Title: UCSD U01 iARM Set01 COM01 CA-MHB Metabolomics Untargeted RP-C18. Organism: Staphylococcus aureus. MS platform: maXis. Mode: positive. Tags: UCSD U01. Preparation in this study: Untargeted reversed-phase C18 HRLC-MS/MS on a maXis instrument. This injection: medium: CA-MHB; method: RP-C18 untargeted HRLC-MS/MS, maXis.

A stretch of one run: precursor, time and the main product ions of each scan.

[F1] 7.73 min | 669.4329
strong (>30%): 669.4323
medium (5-30%): 87.0488 117.0969 646.4336
weak (<5%): 175.1388 203.1337 227.1307 417.2501 667.4460 667.8153

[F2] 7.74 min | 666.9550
strong (>30%): 87.0486 117.0979 233.1785 622.0297 646.4302 664.4434
medium (5-30%): 227.1327 311.2987 417.2408 498.2939 551.3305

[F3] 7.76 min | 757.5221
strong (>30%): 757.5210
medium (5-30%): 117.0965 175.1366
weak (<5%): 115.0802 157.1072 186.1276 215.1481 233.1782 291.2167 313.2025 389.2503 429.2842 447.3073 713.3947

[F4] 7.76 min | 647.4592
strong (>30%): 647.4606
medium (5-30%): 291.1147 347.1779 441.2935
weak (<5%): 147.1223 235.0566 348.1800 385.2332 403.2418 404.2457 442.2989 591.3984

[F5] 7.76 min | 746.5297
strong (>30%): 117.0953 175.1366 233.1791 709.3823
medium (5-30%): 115.0799 157.1076 176.1405 186.1287 291.2258 313.1968 371.2368 429.2851 487.3294 710.3898 744.8459

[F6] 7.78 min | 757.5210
strong (>30%): 757.5213
medium (5-30%): 117.0955
weak (<5%): 81.0371 157.1083 175.1355 186.1288 215.1456 233.1777 234.1825 255.1607 291.2220 313.1985 389.2405 429.2784 487.3232 505.3402 737.4906

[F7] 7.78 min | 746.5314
strong (>30%): 117.0962 175.1373 233.1779 709.3829
medium (5-30%): 81.0368 99.0854 108.0918 115.0772 119.0913 176.1406 186.1290 215.1508 234.1835 255.1565 291.2211 313.2004 371.2427 389.2482 429.2808 447.2896 487.3314 545.3675 603.4095 621.4412 661.4478 679.4517 710.3815 744.8401

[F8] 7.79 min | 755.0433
strong (>30%): 117.0957 175.1362 186.1270 233.1779 710.3839 711.3826
medium (5-30%): 99.0853 118.0989 157.1080 176.1421 215.1505 255.1523 291.2215 313.1987 389.2488 429.2767 487.3231 712.3850 713.3896

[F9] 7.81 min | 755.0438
strong (>30%): 117.0964 175.1365 186.1281 233.1770 710.3835 711.3854 712.3774
medium (5-30%): 59.0569 81.0369 99.0850 115.0776 135.1060 157.1142 215.1491 255.1587 291.2188 313.2070 389.2523 429.2906 447.2971 519.2591 563.3782 679.4661 713.3870

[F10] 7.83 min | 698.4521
strong (>30%): 698.4549
medium (5-30%): 87.0506
weak (<5%): 145.0905 203.1310 299.0665 355.0728 359.0222 675.4544 675.9501

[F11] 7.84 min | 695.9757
strong (>30%): 87.0499 675.4477
medium (5-30%): 117.0953 165.1327 203.1326 341.1984 693.4448

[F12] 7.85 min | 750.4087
strong (>30%): 709.3792 710.3853 711.3793
medium (5-30%): 117.0955 175.1382 233.1788 447.2964 505.3375 622.4123 679.4554 711.3000 712.3776
